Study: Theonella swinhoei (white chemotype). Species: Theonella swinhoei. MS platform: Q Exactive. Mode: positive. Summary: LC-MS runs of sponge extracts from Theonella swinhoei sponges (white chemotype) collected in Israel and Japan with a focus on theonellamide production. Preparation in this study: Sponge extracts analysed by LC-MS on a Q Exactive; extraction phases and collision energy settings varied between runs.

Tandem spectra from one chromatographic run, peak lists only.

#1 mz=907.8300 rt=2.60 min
strong (>30%): 226.951
medium (5-30%): 158.964 362.926 430.913
weak (<5%): 227.954 294.938

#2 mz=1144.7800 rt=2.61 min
strong (>30%): 226.951 362.926 430.913
medium (5-30%): 158.964 294.938 498.901 566.888 634.876 702.863
weak (<5%): 227.954 363.929 431.917

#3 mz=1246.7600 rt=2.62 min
strong (>30%): 226.951 362.926 430.913
medium (5-30%): 294.938 498.900 566.890 634.881 702.868 770.854
weak (<5%): 227.955 363.930 431.916 838.840 906.824

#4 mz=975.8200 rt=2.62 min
strong (>30%): 226.951
medium (5-30%): 158.964 362.926 430.913 436.869 504.856 572.845
weak (<5%): 227.954 294.938 300.894 368.883 498.902 640.835 708.822

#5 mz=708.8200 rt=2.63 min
strong (>30%): 232.908 300.895
medium (5-30%): 158.964 164.920 368.882 374.838 442.826 510.814 578.803
weak (<5%): 226.951 301.897 302.892 306.851

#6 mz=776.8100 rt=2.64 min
strong (>30%): 232.908 300.895
medium (5-30%): 90.977 158.964 164.920 368.882
weak (<5%): 301.897 368.822 442.827

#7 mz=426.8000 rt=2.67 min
strong (>30%): 164.920 306.851
medium (5-30%): 199.990 381.025
weak (<5%): 166.915 255.032 323.019 337.035

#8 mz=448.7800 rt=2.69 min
strong (>30%): 164.920 403.007
medium (5-30%): 306.851 404.010
weak (<5%): 90.977 158.963 357.100 447.094

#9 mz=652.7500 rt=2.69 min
strong (>30%): 164.920 306.851 315.079 359.043 448.782
medium (5-30%): 90.977 142.938 158.964 199.991 204.024 269.048 287.059 316.083 337.062 360.047
weak (<5%): 182.042 301.037 308.848 361.018 381.020 403.007 450.778

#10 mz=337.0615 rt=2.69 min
strong (>30%): 132.003 203.077 204.024 279.056 337.061
medium (5-30%): 62.982 138.053 146.019 160.035 164.029 173.092 175.045 178.009 182.043 205.027 217.056 221.087 233.051 235.066 247.066 261.045 280.058

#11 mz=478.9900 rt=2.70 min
strong (>30%): 269.048 359.043
medium (5-30%): 164.920 199.991 204.024 255.033 287.059 301.038 315.051 360.046
weak (<5%): 90.977 134.019 138.052 257.048 270.051 271.063 381.025

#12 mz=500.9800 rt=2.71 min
strong (>30%): 164.920 199.990 381.025
medium (5-30%): 90.977 158.964 255.032 306.851 323.020 337.030 353.030 382.028
weak (<5%): 132.003 204.024 269.048 284.868 295.024 309.041 315.079 335.018 403.007
